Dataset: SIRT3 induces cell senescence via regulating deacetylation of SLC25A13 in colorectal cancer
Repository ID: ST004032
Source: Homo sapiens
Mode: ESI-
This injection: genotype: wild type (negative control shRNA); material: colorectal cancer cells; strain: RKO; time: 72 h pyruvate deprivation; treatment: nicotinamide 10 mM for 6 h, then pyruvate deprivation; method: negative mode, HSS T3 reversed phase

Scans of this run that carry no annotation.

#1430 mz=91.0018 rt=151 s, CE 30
strong (>30%): 65.013
weak (<5%): 62.996 60.991

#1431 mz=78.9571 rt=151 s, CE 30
strong (>30%): 78.957
weak (<5%): 63.961

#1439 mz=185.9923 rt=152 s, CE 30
strong (>30%): 128.033
medium (5-30%): 125.095 185.992
weak (<5%): 129.037 99.924 78.957 90.931

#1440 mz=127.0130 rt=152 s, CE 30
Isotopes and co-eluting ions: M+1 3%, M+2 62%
strong (>30%): 82.028
medium (5-30%): 84.044 124.052 116.094 82.977 71.033

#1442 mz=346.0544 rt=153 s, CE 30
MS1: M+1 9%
strong (>30%): 78.957 346.054 96.968
medium (5-30%): 134.045 211.000 217.930
weak (<5%): 150.978 135.029 138.978 192.989 128.034 103.918

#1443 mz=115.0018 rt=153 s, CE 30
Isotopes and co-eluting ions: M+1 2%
strong (>30%): 71.012
medium (5-30%): 74.023 115.002 99.924 98.023 72.043 88.039 71.048
weak (<5%): 59.012 97.930 72.015 77.041

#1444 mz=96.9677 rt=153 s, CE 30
strong (>30%): 78.957
medium (5-30%): 96.968
weak (<5%): 79.955

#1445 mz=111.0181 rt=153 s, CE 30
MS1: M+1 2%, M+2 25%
strong (>30%): 111.018
weak (<5%): 68.012 67.017 83.012 84.007

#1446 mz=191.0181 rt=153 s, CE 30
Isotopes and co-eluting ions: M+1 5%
strong (>30%): 111.007 102.947 87.007
medium (5-30%): 85.028 191.018 146.937 129.017
weak (<5%): 57.033 135.030 61.987 112.010 173.008 87.923 162.892

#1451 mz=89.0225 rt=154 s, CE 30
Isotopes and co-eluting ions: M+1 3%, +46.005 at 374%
strong (>30%): 89.023
medium (5-30%): 60.991
weak (<5%): 71.012 87.007 79.900

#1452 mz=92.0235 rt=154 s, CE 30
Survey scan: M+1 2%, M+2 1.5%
strong (>30%): 92.024
medium (5-30%): 65.013
weak (<5%): 69.636 66.016

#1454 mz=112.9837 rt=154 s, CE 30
strong (>30%): 68.994
medium (5-30%): 69.033 85.028 112.984
weak (<5%): 71.012 59.012 72.897 72.007

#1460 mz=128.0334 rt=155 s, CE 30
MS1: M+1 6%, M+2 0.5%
strong (>30%): 128.033
weak (<5%): 68.071 68.075 82.028

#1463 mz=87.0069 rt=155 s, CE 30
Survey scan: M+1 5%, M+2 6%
strong (>30%): 87.007
weak (<5%): 59.012 69.843 61.942 55.130

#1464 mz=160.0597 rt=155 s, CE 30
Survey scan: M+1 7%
strong (>30%): 74.023 116.033
medium (5-30%): 98.023 70.028 160.060 72.044
weak (<5%): 59.012 85.028 98.059 73.028 131.033 75.026 71.012 130.049

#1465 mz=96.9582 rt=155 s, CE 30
strong (>30%): 78.957 96.958
weak (<5%): 79.956

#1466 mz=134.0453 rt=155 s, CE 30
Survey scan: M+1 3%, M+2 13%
strong (>30%): 92.024
weak (<5%): 65.013 134.045

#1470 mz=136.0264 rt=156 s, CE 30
strong (>30%): 93.027 92.024
medium (5-30%): 93.020
weak (<5%): 65.013 66.016 134.017

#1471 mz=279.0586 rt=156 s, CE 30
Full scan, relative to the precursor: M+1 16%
strong (>30%): 128.033
medium (5-30%): 279.059 134.022
weak (<5%): 129.037 223.962 234.955 78.957 190.964 122.892 234.931 107.010 221.947 206.960 149.938

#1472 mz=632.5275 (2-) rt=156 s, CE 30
strong (>30%): 658.983 606.072 384.983
medium (5-30%): 659.987 456.912 282.037 272.956 607.075 158.924 362.004 474.922 402.993 415.922 323.027

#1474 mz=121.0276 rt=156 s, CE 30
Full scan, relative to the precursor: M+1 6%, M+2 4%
strong (>30%): 121.028
medium (5-30%): 94.028
weak (<5%): 61.987 108.020 93.032 66.033

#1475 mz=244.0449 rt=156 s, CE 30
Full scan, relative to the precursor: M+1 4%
strong (>30%): 128.033 103.918 123.945 87.923
medium (5-30%): 115.002 198.954 98.023 216.967 116.034 188.972 61.987 160.059 99.924 71.012

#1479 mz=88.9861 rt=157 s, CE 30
strong (>30%): 60.991 88.986
medium (5-30%): 71.012 87.007

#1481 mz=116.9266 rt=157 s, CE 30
strong (>30%): 116.927 73.028
medium (5-30%): 99.924
weak (<5%): 99.007 74.023 59.012 72.007 100.924 71.048 74.031

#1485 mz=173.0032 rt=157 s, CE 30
strong (>30%): 111.080 135.029
medium (5-30%): 115.002 59.012 128.876 71.012 112.083 127.111 85.027 154.945
weak (<5%): 129.090 83.049 89.022 61.987

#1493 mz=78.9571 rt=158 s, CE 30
strong (>30%): 78.957
weak (<5%): 69.367 63.961

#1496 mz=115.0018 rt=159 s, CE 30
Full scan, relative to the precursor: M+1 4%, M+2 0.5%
strong (>30%): 71.012
medium (5-30%): 74.023 115.002 72.044 99.924
weak (<5%): 88.039 71.049 97.930

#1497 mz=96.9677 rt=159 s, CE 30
strong (>30%): 78.957
medium (5-30%): 96.968
weak (<5%): 79.956

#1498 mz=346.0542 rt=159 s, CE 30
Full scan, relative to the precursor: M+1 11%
strong (>30%): 78.957 346.054 96.968
medium (5-30%): 211.000 134.045 217.930 135.029 150.978
weak (<5%): 138.978 192.989 103.918 128.034

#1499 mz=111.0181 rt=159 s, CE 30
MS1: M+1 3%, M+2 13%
strong (>30%): 111.018
weak (<5%): 68.012 67.028 68.024 83.012 67.017

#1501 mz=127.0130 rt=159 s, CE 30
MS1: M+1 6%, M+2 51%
strong (>30%): 68.489 82.028 84.043 96.834
medium (5-30%): 67.149 86.803 88.205

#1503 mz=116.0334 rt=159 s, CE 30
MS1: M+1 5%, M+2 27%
strong (>30%): 73.028 99.924
medium (5-30%): 116.033 74.023 99.007
weak (<5%): 59.012 98.023 72.044 88.038 71.048 72.015

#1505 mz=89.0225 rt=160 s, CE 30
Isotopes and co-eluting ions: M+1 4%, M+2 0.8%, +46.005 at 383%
strong (>30%): 89.023
medium (5-30%): 60.991
weak (<5%): 71.012 87.007

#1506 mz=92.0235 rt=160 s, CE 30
strong (>30%): 92.024
medium (5-30%): 65.013
weak (<5%): 89.003

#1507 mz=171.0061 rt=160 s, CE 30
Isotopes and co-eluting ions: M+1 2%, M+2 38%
strong (>30%): 135.029
medium (5-30%): 78.957 127.075 126.879
weak (<5%): 109.064 99.924 130.085 115.919 136.033 92.023 127.111 128.033 129.054 96.967

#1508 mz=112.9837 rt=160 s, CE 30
strong (>30%): 68.994
medium (5-30%): 69.033 85.028 112.984
weak (<5%): 71.012 72.007

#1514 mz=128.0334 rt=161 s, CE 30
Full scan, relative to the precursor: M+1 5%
strong (>30%): 128.033
weak (<5%): 68.070 68.074 84.044 98.881 66.094 50.070 50.032

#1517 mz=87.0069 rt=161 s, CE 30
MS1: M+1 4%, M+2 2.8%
strong (>30%): 87.007
weak (<5%): 69.845 51.884

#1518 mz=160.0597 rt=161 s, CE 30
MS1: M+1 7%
strong (>30%): 74.023 116.033
medium (5-30%): 98.023 70.028 160.060 72.044 59.012
weak (<5%): 73.028 98.059 85.028 131.033 71.012 118.049 75.026

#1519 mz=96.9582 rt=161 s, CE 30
strong (>30%): 78.957 96.958
weak (<5%): 79.956

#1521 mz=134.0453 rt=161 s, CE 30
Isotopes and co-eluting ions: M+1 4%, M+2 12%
strong (>30%): 92.024
weak (<5%): 134.045 65.013 107.034

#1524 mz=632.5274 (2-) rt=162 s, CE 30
strong (>30%): 658.983 606.072 384.983
medium (5-30%): 659.987 456.913 282.037 272.956 158.923 607.075 402.993 362.004 415.921 474.922 413.906

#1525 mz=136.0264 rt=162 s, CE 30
strong (>30%): 93.027 92.024
medium (5-30%): 93.020 93.033
weak (<5%): 134.017 109.027 65.013 94.029

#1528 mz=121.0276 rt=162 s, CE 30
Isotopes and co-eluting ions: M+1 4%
strong (>30%): 121.028
medium (5-30%): 94.028
weak (<5%): 61.987 108.020 66.033

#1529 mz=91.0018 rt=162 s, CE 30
strong (>30%): 65.013 67.991
medium (5-30%): 67.987 62.995

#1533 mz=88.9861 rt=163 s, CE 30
strong (>30%): 60.991 88.986
medium (5-30%): 71.012 87.007

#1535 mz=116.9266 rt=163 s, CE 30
strong (>30%): 116.927 73.028
medium (5-30%): 99.924
weak (<5%): 99.007 74.023 100.924 72.007 74.031 59.012 71.048

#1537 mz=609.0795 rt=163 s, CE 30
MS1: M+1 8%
strong (>30%): 609.080 78.957 158.924
medium (5-30%): 387.991 386.987 274.961 96.968 160.928 272.955 385.987 176.934 282.037 284.041 283.041

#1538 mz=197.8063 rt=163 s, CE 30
strong (>30%): 197.806 162.837 160.840
medium (5-30%): 103.918 141.911 122.892
weak (<5%): 61.986 123.900 169.906 78.957 154.903 155.106 98.023

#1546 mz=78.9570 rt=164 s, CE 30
strong (>30%): 78.957
weak (<5%): 63.961 69.171

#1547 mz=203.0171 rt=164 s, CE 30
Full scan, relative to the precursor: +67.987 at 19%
strong (>30%): 135.029
weak (<5%): 99.924 136.033 115.919 92.024 114.054 88.038 123.876

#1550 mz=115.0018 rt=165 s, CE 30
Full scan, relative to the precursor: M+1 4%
strong (>30%): 71.012
medium (5-30%): 74.023 99.924 98.023 72.044 88.039 71.048 59.012 115.002
weak (<5%): 101.973

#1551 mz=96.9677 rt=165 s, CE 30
strong (>30%): 78.957
medium (5-30%): 96.968
weak (<5%): 79.956

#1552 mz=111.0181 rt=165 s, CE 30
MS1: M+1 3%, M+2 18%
strong (>30%): 111.018
weak (<5%): 68.012 67.028 83.012 78.957 67.017 59.012 86.891

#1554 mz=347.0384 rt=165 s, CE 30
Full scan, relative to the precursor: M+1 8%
strong (>30%): 78.957 347.037 96.968
medium (5-30%): 135.029 211.000 150.978
weak (<5%): 138.978 192.988 128.033

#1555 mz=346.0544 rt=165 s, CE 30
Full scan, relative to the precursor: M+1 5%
strong (>30%): 78.957 96.968 346.054
medium (5-30%): 211.000 135.029 150.978
weak (<5%): 134.045 192.989 138.979 128.034

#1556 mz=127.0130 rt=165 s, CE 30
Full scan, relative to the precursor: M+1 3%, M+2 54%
strong (>30%): 127.013 82.028
medium (5-30%): 84.044

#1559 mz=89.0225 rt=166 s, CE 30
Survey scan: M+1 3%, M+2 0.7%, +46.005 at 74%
strong (>30%): 89.023
medium (5-30%): 60.991
weak (<5%): 71.012 87.007 59.931

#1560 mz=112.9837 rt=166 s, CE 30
strong (>30%): 68.994
medium (5-30%): 69.033 85.028
weak (<5%): 112.984 71.012 72.007

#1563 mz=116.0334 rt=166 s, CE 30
strong (>30%): 73.028
medium (5-30%): 99.007 99.924
weak (<5%): 116.033
